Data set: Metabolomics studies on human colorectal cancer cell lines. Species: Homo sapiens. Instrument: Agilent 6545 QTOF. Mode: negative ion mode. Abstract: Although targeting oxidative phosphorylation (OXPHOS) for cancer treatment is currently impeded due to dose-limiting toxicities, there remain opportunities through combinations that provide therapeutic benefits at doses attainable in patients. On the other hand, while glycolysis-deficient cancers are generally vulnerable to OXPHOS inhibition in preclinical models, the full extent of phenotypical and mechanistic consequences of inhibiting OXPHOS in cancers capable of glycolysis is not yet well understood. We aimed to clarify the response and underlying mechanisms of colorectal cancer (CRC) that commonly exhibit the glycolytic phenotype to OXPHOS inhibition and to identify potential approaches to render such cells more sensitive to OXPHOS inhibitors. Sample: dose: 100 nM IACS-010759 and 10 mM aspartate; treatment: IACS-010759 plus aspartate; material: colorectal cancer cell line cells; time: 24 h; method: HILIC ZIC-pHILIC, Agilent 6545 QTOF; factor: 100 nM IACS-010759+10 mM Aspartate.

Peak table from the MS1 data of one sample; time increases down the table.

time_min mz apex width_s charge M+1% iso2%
25.71 389.913 2.6e3 9 - - -
25.72 466.893 4.7e3 11 - - -
25.72 326.034 2.7e3 17 - - -
25.74 197.958 3.5e3 16 - - -
25.74 197.972 2.2e3 3 - - -
25.75 336.898 3.3e3 44 - - -
25.79 418.099 2.4e3 11 - - -
25.81 329.945 2.3e3 34 - - -
25.84 198.954 9.7e3 6 - - -
25.85 603.984 2.1e3 7 - - -
25.86 195.922 5.8e3 22 - - -
25.86 250.966 3.1e3 135 - - -
25.86 487.902 2.0e3 7 - - -
25.87 370.885 2.7e3 28 - - -
25.87 390.911 2.4e3 11 - - -
25.89 347.103 2.2e3 79 - - -
25.92 191.036 4.5e3 125 - - -
25.94 198.960 1.0e4 11 - - -
25.94 492.863 2.6e3 135 - - -
25.94 238.979 2.4e3 30 - - -
25.94 242.978 2.2e3 22 - - -
25.96 197.974 2.1e3 9 - - -
25.97 191.019 9.0e3 135 1 10 -
25.97 174.960 2.4e3 5 - - -
25.97 189.032 2.3e3 21 - - -
25.98 197.958 3.1e3 16 - - -
25.99 389.913 3.0e3 8 - - -
26.02 336.901 3.4e3 10 - - -
26.02 257.928 2.4e3 5 - - -
26.02 326.031 2.4e3 34 - - -
26.02 640.858 2.1e3 7 - - -
26.03 198.954 1.0e4 4 1 16 12
26.04 268.011 2.0e3 7 - - -
26.05 121.029 3.1e3 159 - - -
26.06 198.968 6.8e3 4 - - -
26.08 511.875 2.9e3 114 - - -
26.08 432.897 2.2e3 108 - - -
26.11 314.885 2.2e3 15 - - -
26.12 232.929 7.6e3 14 - - -
26.12 342.025 2.4e3 95 - - -
